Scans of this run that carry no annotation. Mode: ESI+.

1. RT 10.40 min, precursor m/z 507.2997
97.0285:1000 111.0440:56 164.9892:61 194.9999:262 237.0105:155 507.3021:859

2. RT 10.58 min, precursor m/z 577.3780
75.0266:108 95.0856:37 97.0286:149 97.1013:34 103.0211:38 137.0459:1000 145.0319:277 163.0425:316
415.3429:134

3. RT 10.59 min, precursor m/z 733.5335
96.0057:13 100.1119:8 144.1015:8 236.1497:33 237.1521:10 333.2393:5 378.2618:164 446.3453:7
447.3480:8 475.3800:6 523.3777:6 646.5060:6 660.5178:115 688.5153:15 733.5327:1000

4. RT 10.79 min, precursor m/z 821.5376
75.9007:47 91.9009:50 91.9059:65 95.0853:54 234.8488:54 347.2193:157 497.3089:181 533.7576:63
821.5356:1000

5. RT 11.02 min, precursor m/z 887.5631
238.9672:40 251.0025:42 259.7419:45 283.8469:43 370.1992:55 473.2304:45 503.2464:48 549.2491:341
587.3855:117 609.2707:1000 615.3212:45 887.5616:851

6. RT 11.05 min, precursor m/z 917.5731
91.9037:60 521.2153:76 537.2477:31 551.2660:447 552.2745:62 578.2512:32 579.2617:427 581.2403:64
607.2514:40 638.2704:148 639.2820:1000 859.5363:57 917.5634:118

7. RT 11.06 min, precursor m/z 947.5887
531.2408:70 549.2495:57 561.2474:75 577.2448:515 605.2400:154 609.2717:269 637.2664:1000 668.2853:36
669.2917:293 947.5911:41

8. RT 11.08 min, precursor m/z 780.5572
91.0573:88 91.9032:36 93.0538:25 93.0701:25 107.0853:29 109.1016:25 137.0599:45 144.1019:82
162.1121:39 167.0552:28 184.0732:29 236.1496:547 273.1719:23 285.0085:43 286.0075:25 287.0060:46
299.0601:52 301.0587:85 302.0582:31 355.0697:27 357.0668:82 361.0292:45 373.0989:31 433.0896:29
466.2786:50 482.3831:92 484.2908:220 484.8476:28 500.3903:93 516.3121:28 590.5132:201 659.7324:28
693.5071:151 748.4272:33 748.5376:431 780.5570:1000

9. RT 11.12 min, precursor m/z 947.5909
531.2361:85 549.2480:59 561.2495:100 577.2453:486 605.2415:131 609.2715:220 637.2662:1000 669.2939:215

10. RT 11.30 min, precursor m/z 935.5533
91.9043:80 200.0747:63 218.9949:64 282.3254:70 337.3946:74 541.2487:114 569.2759:1000 570.2855:585
625.2267:113 848.5761:259 876.6068:67 935.5598:269

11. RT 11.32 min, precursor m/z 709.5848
81.0703:7 100.1123:10 144.1021:30 236.1496:150 237.1532:43 427.3298:225 446.3478:10 447.3509:11
454.3534:20 455.3554:27 472.3640:40 473.3666:77 709.5836:1000

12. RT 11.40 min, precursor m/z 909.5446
95.0856:32 285.2424:79 286.2487:42 311.2564:90 312.2624:54 313.2748:103 314.2766:83 339.2896:51
512.2205:135 513.2231:42 540.2148:35 549.4884:56 550.4922:151 554.2322:112 555.2370:1000 571.2338:50
586.2563:53 599.2276:315 630.2443:77 631.2527:290 909.5502:282

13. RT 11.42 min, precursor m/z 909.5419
285.2428:41 311.2581:53 312.2621:38 313.2746:67 314.2774:59 512.2183:166 550.4906:91 554.2285:71
555.2372:1000 571.2319:59 586.2566:58 599.2265:243 630.2464:95 631.2546:266 909.5507:252

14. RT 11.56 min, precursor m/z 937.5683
297.1600:46 298.1672:30 529.2463:165 544.2316:56 557.2396:107 585.2347:113 589.2650:58 617.2610:1000
895.5573:170

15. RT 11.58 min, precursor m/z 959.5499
305.0533:24 502.1976:58 517.2212:32 520.2183:38 523.2370:24 527.2045:46 544.2081:19 545.2162:585
548.2040:26 563.2285:93 567.2231:28 577.2440:31 587.2303:27 589.2089:38 599.2502:151 605.2369:88
607.2220:22 621.2323:29 631.2193:21 649.2287:124 681.2533:473 899.5307:21 959.5510:1000

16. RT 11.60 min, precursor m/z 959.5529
91.9049:68 101.9340:35 217.8510:25 225.9542:26 275.1610:25 290.9902:27 412.2979:27 502.1992:46
545.2159:426 549.1988:32 563.2282:71 571.1984:49 577.2467:51 589.2093:51 599.2537:125 605.2372:65
649.2267:88 681.2551:368 959.5515:1000

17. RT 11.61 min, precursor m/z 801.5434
81.0698:54 91.9014:56 91.9066:84 131.8517:38 234.1205:43 341.7119:43 519.2925:133 523.3251:138
692.8088:50 780.1303:48 801.5466:1000

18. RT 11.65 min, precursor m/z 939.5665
510.2003:55 553.2212:1000 585.2452:40 629.2377:258 661.2623:368 907.5364:34 939.5754:499

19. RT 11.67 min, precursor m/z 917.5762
475.2121:32 489.2327:36 501.2285:116 519.2381:74 531.2404:128 545.2521:59 547.2342:584 557.2155:35
565.2452:42 573.2542:33 575.2283:203 579.2603:251 605.2749:61 606.2494:153 607.2554:1000 621.2702:48
638.2693:38 639.2841:213 885.5472:98 917.5697:98

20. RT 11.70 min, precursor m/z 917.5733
489.2230:42 501.2297:113 503.2434:30 519.2390:72 530.2332:36 531.2420:130 537.2491:33 545.2536:74
546.2231:33 547.2345:671 561.2520:68 565.2443:35 575.2274:168 579.2606:243 605.2789:59 606.2481:173
607.2552:1000 621.2728:101 638.2699:42 639.2832:244 885.5441:97 917.5858:86

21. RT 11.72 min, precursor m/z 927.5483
529.2087:82 571.2190:1000 588.2226:43 589.2294:166 612.2466:46 617.2275:57 631.2401:115 649.2505:203
927.5579:44

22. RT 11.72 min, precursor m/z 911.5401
81.0700:85 85.0287:34 91.9028:52 91.9076:35 95.0622:35 95.0858:48 239.2368:68 311.8270:43
340.1466:37 458.1929:39 464.3055:45 499.1970:132 500.2009:342 505.2212:69 506.2346:47 521.2213:179
541.2327:45 542.0602:47 556.2365:44 557.2502:310 573.2417:98 579.2601:933 581.2384:129 597.2693:66
601.2304:69 607.2585:67 621.8287:55 632.2480:386 633.2520:1000 638.2697:184 639.2808:864 640.9731:42
911.5302:410

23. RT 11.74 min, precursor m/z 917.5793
91.9045:95 199.9184:45 225.8752:47 487.2074:45 500.2199:45 501.2290:95 503.2411:50 519.2390:93
531.2395:79 545.2526:120 547.2334:519 575.2289:143 579.2609:179 589.2413:42 605.2746:131 606.2496:220
607.2554:1000 621.2678:160 623.2509:63 638.2718:59 639.2843:280 885.5474:117 899.5389:54 917.5717:232

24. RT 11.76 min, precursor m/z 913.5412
435.1537:57 559.2309:116 575.2254:42 580.2628:38 581.2631:39 603.2222:1000 635.2476:418 640.2872:37
641.2737:43 660.2369:30 728.6229:34 913.5387:265

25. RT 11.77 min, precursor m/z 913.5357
91.9029:64 218.9748:67 385.7978:76 530.6652:80 559.2303:134 575.2235:69 603.2236:1000 634.2435:76
635.2490:613 748.1880:66 913.5464:268

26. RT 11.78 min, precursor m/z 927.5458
529.2045:61 571.2197:1000 588.2222:54 589.2255:225 599.2133:39 612.2435:38 617.2224:38 631.2399:149
649.2505:224

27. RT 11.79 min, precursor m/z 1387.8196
517.2603:1000 533.2552:263 592.2709:103 593.2769:237 871.5736:260

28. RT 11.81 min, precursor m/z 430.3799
163.1116:42 164.0834:353 165.0912:938 166.0947:90 205.1225:112 430.3803:1000

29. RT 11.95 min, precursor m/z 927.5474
512.2182:41 529.2105:87 558.2141:49 571.2191:1000 573.2474:730 588.2202:55 589.2276:237 617.2211:94
631.2385:166 634.2260:35 649.2529:382 927.5576:105

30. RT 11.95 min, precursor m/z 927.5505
91.0574:51 512.2178:53 513.2261:43 529.2089:86 558.2162:35 571.2189:1000 573.2477:902 588.2225:52
589.2303:218 599.2120:37 612.2450:58 617.2324:88 631.2388:185 649.2525:331 927.5638:134

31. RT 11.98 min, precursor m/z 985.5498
91.9043:60 108.1087:46 176.8770:53 237.8401:41 543.1881:143 570.1736:228 571.1803:353 600.1882:54
602.2014:864 615.2066:155 632.2172:106 633.2162:135 643.2033:392 675.1166:63 675.2301:1000 697.0710:58
707.2646:121

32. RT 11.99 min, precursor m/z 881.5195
81.0701:78 475.2148:61 476.2192:45 507.2387:55 549.2499:937 567.2595:57 608.2631:240 609.2715:1000
881.5189:451

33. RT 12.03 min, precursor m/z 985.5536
91.9039:89 543.1881:176 570.1729:262 571.1823:398 587.1742:57 602.2001:875 615.2079:203 632.2151:141
633.2172:114 643.2015:492 675.2309:1000 707.2570:95

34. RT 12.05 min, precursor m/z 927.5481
529.2115:88 540.2108:39 558.2104:36 571.2195:1000 573.2420:57 588.2191:57 589.2307:190 599.2145:38
612.2495:66 617.2236:78 631.2391:148 649.2513:279 927.5607:51

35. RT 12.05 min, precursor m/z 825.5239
91.9069:31 95.0854:35 435.2216:32 449.2326:31 465.2289:165 479.2446:122 507.2749:57 523.2726:148
525.2852:53 535.2687:232 552.2734:393 553.2816:1000 825.5281:734

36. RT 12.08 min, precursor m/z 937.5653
97.1016:57 253.1340:284 283.1072:66 313.2736:120 314.2773:79 339.2898:90 340.2942:45 372.1727:58
400.1664:134 404.1978:886 416.1620:43 432.1917:189 460.1879:144 467.2096:39 477.2303:39 481.2259:45
492.2135:1000 505.2201:64 507.2045:73 511.1988:39 523.2341:401 525.2139:54 539.2304:42 549.2168:70
554.2194:42 557.0501:46 577.2076:42 577.5200:41 578.5209:91 581.2415:47 599.2515:358 609.2370:73
627.2463:991 641.2677:63 659.2705:662 937.5717:138

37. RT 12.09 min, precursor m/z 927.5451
529.2047:73 571.2198:1000 573.2486:34 588.2217:48 589.2301:217 612.2457:56 617.2259:46 631.2402:149
649.2534:272 927.5563:35

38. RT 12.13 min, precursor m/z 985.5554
91.9013:45 91.9064:58 134.0943:33 439.1068:39 543.1887:148 570.1740:186 571.1833:414 587.1807:61
602.2008:898 615.2049:224 632.2145:123 633.2213:169 643.2050:540 675.2310:1000 707.2585:123

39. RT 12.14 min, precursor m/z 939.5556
91.9044:41 497.1802:149 524.1678:51 553.2205:37 556.1965:961 569.2039:79 587.2130:54 597.2076:73
629.2255:1000 661.2524:253

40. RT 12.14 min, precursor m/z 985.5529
91.9031:70 105.0795:32 144.0737:43 180.9081:34 543.1889:178 562.5835:44 570.1764:213 571.1840:372
602.2016:889 615.2061:227 632.2094:64 633.2205:147 643.2039:480 675.2308:1000 707.2593:127 963.7849:46

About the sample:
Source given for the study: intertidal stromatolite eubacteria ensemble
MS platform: Q Exactive
Preparation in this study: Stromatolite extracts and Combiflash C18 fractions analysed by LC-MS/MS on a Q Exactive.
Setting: intertidal pool
Flag: 3
Material: stromatolite
Title: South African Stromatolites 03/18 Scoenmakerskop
